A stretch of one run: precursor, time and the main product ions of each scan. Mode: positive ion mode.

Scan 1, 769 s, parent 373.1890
159.080 ... 532; 185.094 ... 357; 187.078 ... 456; 199.111 ... 940; 211.113 ... 486; 213.132 ... 900; 227.147 ... 488; 229.119 ... 426; 239.103 ... 347; 255.141 ... 605; 257.117 ... 858; 267.172 ... 452; 268.178 ... 353; 269.190 ... 719; 293.186 ... 354; 302.187 ... 363; 313.180 ... 1000; 331.194 ... 440

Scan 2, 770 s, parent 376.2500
133.102 ... 92; 171.072 ... 77; 209.129 ... 406; 210.127 ... 120; 218.131 ... 209; 227.121 ... 109; 229.119 ... 238; 270.194 ... 101; 271.126 ... 97; 275.271 ... 81; 292.201 ... 924; 293.189 ... 584; 294.192 ... 132; 302.187 ... 1000; 303.188 ... 301; 321.174 ... 87; 358.249 ... 205; 359.263 ... 92

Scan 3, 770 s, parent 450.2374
109.103 ... 128; 123.116 ... 173; 201.056 ... 72; 203.072 ... 182; 213.127 ... 185; 239.108 ... 92; 243.103 ... 98; 245.083 ... 227; 257.117 ... 1000; 258.122 ... 199; 269.190 ... 125; 285.148 ... 84; 295.170 ... 395; 299.127 ... 190; 313.180 ... 370; 314.186 ... 90; 317.139 ... 499; 355.191 ... 215

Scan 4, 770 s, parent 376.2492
126.055 ... 70; 159.085 ... 59; 208.142 ... 106; 209.127 ... 470; 210.129 ... 128; 219.111 ... 111; 229.133 ... 81; 241.138 ... 49; 257.147 ... 54; 275.171 ... 115; 292.202 ... 887; 293.191 ... 648; 294.187 ... 142; 302.188 ... 1000; 303.191 ... 275; 314.155 ... 49; 358.251 ... 189

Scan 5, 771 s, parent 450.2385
109.101 ... 141; 123.118 ... 199; 203.072 ... 272; 213.128 ... 133; 215.069 ... 112; 239.106 ... 128; 243.099 ... 175; 245.080 ... 287; 257.117 ... 1000; 258.122 ... 162; 269.187 ... 137; 285.144 ... 85; 295.171 ... 312; 299.128 ... 218; 313.181 ... 339; 317.137 ... 472; 318.144 ... 114; 355.191 ... 238

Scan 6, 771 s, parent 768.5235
171.041 ... 34; 313.265 ... 28; 355.191 ... 39; 376.259 ... 1000; 377.259 ... 247; 393.285 ... 627; 393.414 ... 34; 394.277 ... 189; 395.290 ... 57

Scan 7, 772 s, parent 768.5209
171.083 ... 31; 355.193 ... 41; 361.204 ... 33; 376.260 ... 1000; 377.264 ... 204; 378.262 ... 59; 393.287 ... 743; 394.284 ... 233; 395.284 ... 34; 491.160 ... 28

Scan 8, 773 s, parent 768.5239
291.126 ... 32; 313.166 ... 45; 317.136 ... 69; 317.214 ... 76; 355.193 ... 67; 356.203 ... 35; 375.938 ... 30; 376.259 ... 1000; 377.163 ... 40; 377.267 ... 200; 393.286 ... 613; 394.293 ... 175; 395.262 ... 37; 550.398 ... 30

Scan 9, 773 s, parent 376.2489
69.068 ... 63; 125.071 ... 76; 134.070 ... 57; 171.082 ... 81; 191.122 ... 87; 209.127 ... 497; 210.111 ... 91; 218.126 ... 104; 227.144 ... 64; 229.074 ... 58; 275.180 ... 90; 292.201 ... 977; 293.188 ... 827; 294.188 ... 85; 302.187 ... 1000; 303.193 ... 298; 358.250 ... 246; 359.249 ... 142

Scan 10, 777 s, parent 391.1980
171.080 ... 30; 199.117 ... 50; 213.128 ... 71; 227.147 ... 40; 255.132 ... 26; 257.121 ... 34; 267.187 ... 21; 269.192 ... 135; 271.133 ... 35; 295.170 ... 24; 313.181 ... 241; 314.186 ... 87; 331.190 ... 91; 373.200 ... 27; 376.259 ... 1000; 377.259 ... 105

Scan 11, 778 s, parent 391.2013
171.086 ... 29; 199.113 ... 42; 213.129 ... 143; 214.135 ... 25; 227.142 ... 54; 229.121 ... 32; 255.138 ... 36; 269.193 ... 236; 270.195 ... 58; 271.134 ... 42; 313.178 ... 405; 314.180 ... 95; 331.190 ... 190; 332.194 ... 62; 373.198 ... 94; 374.205 ... 25; 376.260 ... 1000; 377.259 ... 87

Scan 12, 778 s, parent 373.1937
157.059 ... 169; 171.083 ... 234; 185.098 ... 221; 187.114 ... 135; 199.110 ... 373; 213.132 ... 920; 214.132 ... 170; 227.141 ... 425; 255.141 ... 141; 257.118 ... 174; 269.189 ... 541; 271.135 ... 188; 295.164 ... 129; 297.182 ... 241; 302.190 ... 155; 313.180 ... 1000; 314.187 ... 330; 331.188 ... 441

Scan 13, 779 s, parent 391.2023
171.078 ... 49; 199.113 ... 138; 213.130 ... 190; 227.141 ... 78; 255.151 ... 80; 257.114 ... 90; 269.191 ... 448; 270.189 ... 83; 271.136 ... 106; 295.174 ... 53; 313.180 ... 723; 314.184 ... 224; 331.192 ... 249; 332.200 ... 61; 373.201 ... 179; 374.197 ... 50; 376.260 ... 1000; 377.260 ... 88

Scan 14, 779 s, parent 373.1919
171.083 ... 181; 185.095 ... 137; 199.110 ... 428; 213.127 ... 864; 214.128 ... 219; 227.143 ... 301; 229.118 ... 181; 239.117 ... 110; 255.134 ... 136; 257.116 ... 222; 269.193 ... 595; 270.190 ... 210; 271.129 ... 267; 295.165 ... 209; 297.185 ... 112; 313.180 ... 1000; 314.183 ... 142; 331.192 ... 321

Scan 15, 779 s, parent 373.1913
185.097 ... 106; 187.103 ... 123; 199.113 ... 356; 213.128 ... 811; 214.131 ... 239; 215.146 ... 114; 227.144 ... 295; 228.149 ... 122; 229.123 ... 163; 257.116 ... 202; 269.188 ... 514; 271.133 ... 145; 295.165 ... 210; 297.184 ... 217; 302.188 ... 110; 313.179 ... 1000; 314.182 ... 281; 331.193 ... 338

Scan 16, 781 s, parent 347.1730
95.087 ... 240; 107.088 ... 155; 145.065 ... 1000; 159.081 ... 263; 187.073 ... 163; 189.056 ... 735; 203.070 ... 319; 207.108 ... 168; 217.084 ... 226; 227.108 ... 168; 229.087 ... 181; 231.103 ... 611; 232.108 ... 430; 245.116 ... 591; 257.117 ... 215; 259.131 ... 185; 260.144 ... 151; 260.176 ... 216

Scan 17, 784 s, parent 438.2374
197.089 ... 63; 213.123 ... 82; 225.128 ... 245; 236.112 ... 61; 239.138 ... 74; 253.156 ... 113; 255.173 ... 76; 267.173 ... 1000; 268.182 ... 143; 283.171 ... 96; 287.137 ... 60; 294.162 ... 84; 295.170 ... 494; 296.168 ... 99; 297.094 ... 68; 301.175 ... 167; 327.194 ... 111; 329.194 ... 68

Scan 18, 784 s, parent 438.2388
211.117 ... 114; 213.127 ... 61; 225.133 ... 139; 226.141 ... 55; 229.126 ... 64; 255.168 ... 96; 266.168 ... 89; 267.174 ... 1000; 268.175 ... 212; 269.204 ... 48; 283.165 ... 120; 294.161 ... 50; 295.169 ... 509; 296.176 ... 127; 301.182 ... 182; 327.195 ... 99; 328.186 ... 76; 344.197 ... 48

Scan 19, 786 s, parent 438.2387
199.111 ... 76; 211.110 ... 64; 213.131 ... 59; 225.127 ... 303; 226.124 ... 51; 227.110 ... 73; 253.155 ... 43; 265.155 ... 89; 267.175 ... 1000; 268.177 ... 257; 283.173 ... 56; 284.181 ... 85; 295.165 ... 611; 296.172 ... 176; 297.177 ... 46; 301.185 ... 49; 327.193 ... 160; 328.196 ... 50

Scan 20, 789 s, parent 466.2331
109.101 ... 218; 203.070 ... 520; 213.129 ... 223; 215.071 ... 299; 227.146 ... 311; 239.104 ... 269; 241.120 ... 271; 243.101 ... 224; 245.081 ... 544; 253.120 ... 348; 257.116 ... 1000; 259.133 ... 356; 271.135 ... 290; 295.170 ... 339; 299.127 ... 257; 313.186 ... 395; 317.139 ... 701; 355.189 ... 283

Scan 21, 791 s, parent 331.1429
109.103 ... 178; 157.064 ... 198; 171.081 ... 393; 185.098 ... 729; 198.103 ... 166; 199.111 ... 215; 201.058 ... 160; 203.066 ... 301; 211.074 ... 148; 213.132 ... 181; 215.072 ... 303; 227.142 ... 1000; 228.150 ... 181; 229.086 ... 338; 229.120 ... 361; 253.122 ... 473; 254.126 ... 154; 271.130 ... 638

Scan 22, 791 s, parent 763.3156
251.101 ... 130; 253.126 ... 253; 271.131 ... 494; 293.117 ... 317; 295.132 ... 438; 313.141 ... 608; 331.157 ... 291; 373.165 ... 183; 565.254 ... 175; 583.269 ... 1000; 584.270 ... 315; 607.272 ... 242; 608.271 ... 196; 625.283 ... 789; 626.286 ... 310; 643.306 ... 366; 644.295 ... 202; 685.292 ... 155

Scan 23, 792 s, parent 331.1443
157.064 ... 212; 157.097 ... 131; 171.082 ... 421; 185.096 ... 779; 198.101 ... 129; 199.111 ... 222; 201.057 ... 166; 203.068 ... 279; 211.076 ... 138; 215.072 ... 252; 225.128 ... 148; 227.143 ... 1000; 228.143 ... 188; 229.092 ... 291; 229.118 ... 398; 243.143 ... 135; 253.123 ... 389; 271.133 ... 458

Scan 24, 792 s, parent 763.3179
253.121 ... 449; 271.135 ... 384; 293.116 ... 139; 295.130 ... 353; 297.144 ... 122; 313.143 ... 537; 331.158 ... 275; 373.170 ... 156; 565.255 ... 232; 566.267 ... 146; 583.268 ... 1000; 584.267 ... 334; 607.267 ... 294; 625.278 ... 504; 626.303 ... 236; 643.277 ... 434; 644.289 ... 187; 685.288 ... 197

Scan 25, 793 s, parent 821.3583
271.131 ... 143; 311.166 ... 90; 313.139 ... 87; 331.154 ... 109; 353.170 ... 100; 371.182 ... 368; 372.186 ... 120; 373.165 ... 67; 389.196 ... 151; 413.195 ... 893; 414.200 ... 265; 431.206 ... 1000; 432.211 ... 248; 683.312 ... 80; 725.331 ... 72; 743.341 ... 82; 803.356 ... 138; 804.379 ... 76

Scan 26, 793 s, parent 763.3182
253.124 ... 385; 271.135 ... 542; 272.133 ... 178; 293.119 ... 188; 295.132 ... 219; 313.143 ... 496; 314.150 ... 284; 331.153 ... 438; 373.168 ... 162; 565.259 ... 304; 566.263 ... 135; 583.269 ... 1000; 584.276 ... 240; 607.281 ... 212; 625.282 ... 576; 626.290 ... 298; 643.295 ... 319; 685.313 ... 165

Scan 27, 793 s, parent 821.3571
271.138 ... 160; 297.177 ... 176; 309.179 ... 142; 343.189 ... 151; 353.175 ... 140; 371.186 ... 539; 372.183 ... 139; 375.221 ... 278; 389.193 ... 240; 393.230 ... 151; 413.195 ... 1000; 414.201 ... 274; 419.178 ... 206; 431.210 ... 997; 432.213 ... 209; 725.331 ... 143; 743.345 ... 135; 803.351 ... 290

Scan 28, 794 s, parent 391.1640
95.052 ... 104; 171.083 ... 106; 185.098 ... 96; 191.142 ... 111; 203.071 ... 243; 215.067 ... 244; 219.139 ... 105; 225.127 ... 118; 227.144 ... 810; 228.143 ... 161; 229.087 ... 183; 243.136 ... 115; 253.123 ... 290; 271.132 ... 1000; 272.137 ... 187; 297.171 ... 113; 313.145 ... 225; 376.267 ... 105

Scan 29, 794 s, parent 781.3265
203.073 ... 23; 227.141 ... 47; 243.139 ... 26; 253.119 ... 33; 271.133 ... 1000; 272.137 ... 167; 313.144 ... 160; 314.148 ... 25; 331.156 ... 662; 332.157 ... 145; 333.161 ... 23; 349.167 ... 30; 373.165 ... 219; 374.171 ... 59; 391.175 ... 120; 392.181 ... 33

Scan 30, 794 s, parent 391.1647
95.050 ... 102; 171.081 ... 84; 185.097 ... 115; 191.142 ... 85; 201.125 ... 108; 203.072 ... 178; 215.073 ... 104; 219.140 ... 122; 227.143 ... 1000; 228.147 ... 253; 229.086 ... 154; 243.136 ... 131; 253.124 ... 217; 271.133 ... 1000; 272.135 ... 228; 313.149 ... 175; 331.155 ... 106; 376.253 ... 119

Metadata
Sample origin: Eremophila glabra
Instrument: micrOTOF-Q II
Phylogenetic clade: h14
Setting: eremean
Material: leaf extract
Dataset: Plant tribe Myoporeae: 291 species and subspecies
